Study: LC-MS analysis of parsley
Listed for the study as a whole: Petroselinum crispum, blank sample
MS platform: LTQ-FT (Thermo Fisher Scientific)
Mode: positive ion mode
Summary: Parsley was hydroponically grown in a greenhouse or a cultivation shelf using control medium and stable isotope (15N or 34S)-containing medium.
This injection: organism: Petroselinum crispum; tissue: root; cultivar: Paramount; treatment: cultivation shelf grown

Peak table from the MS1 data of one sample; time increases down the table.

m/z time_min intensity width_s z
544.3711 87.06 7.9e4 21 -
833.5562 87.06 7.8e4 24 1
552.4472 87.06 7.3e4 22 -
713.4398 87.06 6.9e4 15 1
526.1414 87.06 6.7e4 9 -
649.9340 87.06 6.2e4 11 -
568.4011 87.06 5.6e4 27 -
480.3903 87.06 5.4e4 12 -
969.5862 87.06 5.4e4 24 1
277.1807 87.06 4.4e4 19 -
736.5891 87.06 4.3e4 19 -
1214.8690 87.06 4.2e4 14 -
518.4617 87.06 4.0e4 27 -
441.9593 87.06 4.0e4 21 -
810.5705 87.06 4.0e4 22 -
526.3566 87.06 3.9e4 14 1
381.0036 87.06 3.7e4 22 -
613.6889 87.06 3.2e4 27 -
518.8356 87.06 3.1e4 29 -
966.1140 87.06 3.0e4 27 -
841.5285 87.06 2.8e4 24 1
479.8492 87.06 2.5e4 27 -
727.2662 87.06 2.2e4 21 -
564.7173 87.06 2.2e4 27 -
343.2068 87.06 2.1e4 31 -
559.4482 87.06 2.1e4 27 -
1129.3969 87.06 1.9e4 25 -
791.5570 87.06 1.9e4 22 -
501.3400 87.06 1.9e4 17 -
987.7392 87.06 1.7e4 27 -
526.3833 87.06 1.6e4 29 -
957.1173 87.06 1.6e4 19 -
695.4305 87.06 1.6e4 17 -
448.5380 87.06 1.6e4 22 -
749.4190 87.06 1.5e4 19 -
544.3677 87.08 9.2e4 25 1
387.2335 87.08 9.1e4 33 1
691.4920 87.08 8.3e4 24 -
882.5888 87.08 8.1e4 24 1
964.8188 87.08 7.7e4 25 -
